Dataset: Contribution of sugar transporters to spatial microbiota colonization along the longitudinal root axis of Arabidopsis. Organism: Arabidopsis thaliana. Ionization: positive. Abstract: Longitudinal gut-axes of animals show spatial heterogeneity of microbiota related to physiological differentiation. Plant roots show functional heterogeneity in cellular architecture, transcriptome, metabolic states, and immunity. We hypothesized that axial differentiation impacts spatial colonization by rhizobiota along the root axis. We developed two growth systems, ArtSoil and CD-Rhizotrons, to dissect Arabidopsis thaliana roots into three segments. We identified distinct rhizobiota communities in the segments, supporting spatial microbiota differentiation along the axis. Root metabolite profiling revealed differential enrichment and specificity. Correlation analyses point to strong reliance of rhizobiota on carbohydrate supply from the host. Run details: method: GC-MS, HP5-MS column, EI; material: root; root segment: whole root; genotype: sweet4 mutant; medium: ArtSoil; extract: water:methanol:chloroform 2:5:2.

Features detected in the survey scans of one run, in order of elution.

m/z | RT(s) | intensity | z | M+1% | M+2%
257.0 | 1142 | 2.3e3 | 1 | 24 | -
247.1 | 1142 | 1.5e3 | - | - | -
117.0 | 1142 | 7.2e3 | - | - | -
231.1 | 1142 | 3.7e3 | - | - | -
229.1 | 1142 | 2.0e3 | - | - | -
116.0 | 1143 | 2.7e3 | - | - | -
161.0 | 1144 | 1.9e3 | 1 | 19 | -
169.0 | 1146 | 5.5e3 | 1 | 22 | -
243.1 | 1146 | 5.1e3 | 1 | 28 | -
218.1 | 1146 | 5.0e3 | - | - | -
173.0 | 1146 | 2.2e3 | - | - | -
172.1 | 1146 | 9.8e3 | - | - | -
271.1 | 1146 | 4.9e3 | 1 | 26 | -
200.0 | 1146 | 3.9e3 | - | - | -
319.1 | 1146 | 3.2e3 | 1 | 32 | -
84.1 | 1146 | 2.8e3 | - | - | -
289.1 | 1146 | 2.7e3 | 1 | 33 | -
100.0 | 1146 | 2.6e3 | - | - | -
189.0 | 1146 | 2.4e3 | - | - | -
331.1 | 1146 | 2.3e3 | - | - | -
82.0 | 1146 | 1.7e3 | - | - | -
229.1 | 1146 | 1.5e3 | - | - | -
129.0 | 1146 | 6.2e3 | - | - | -
219.1 | 1146 | 2.4e3 | - | - | -
156.0 | 1146 | 2.1e3 | - | - | -
305.1 | 1146 | 1.8e3 | - | - | -
250.9 | 1147 | 1.9e3 | - | - | -
192.0 | 1147 | 1.8e3 | - | - | -
248.9 | 1147 | 1.7e3 | - | - | -
208.0 | 1147 | 1.1e4 | - | - | -
326.9 | 1147 | 8.3e3 | 1 | 29 | 24
205.0 | 1147 | 7.3e3 | - | - | -
339.0 | 1147 | 4.1e3 | - | - | -
460.9 | 1147 | 3.3e3 | 1 | 41 | 30
206.1 | 1147 | 2.5e3 | - | - | -
490.1 | 1147 | 1.7e3 | - | - | -
579.1 | 1147 | 1.5e3 | 1 | 39 | 26
267.0 | 1148 | 1.3e4 | 1 | 25 | 24
369.1 | 1148 | 1.1e4 | 1 | 38 | 22
415.1 | 1148 | 1.0e4 | - | - | -
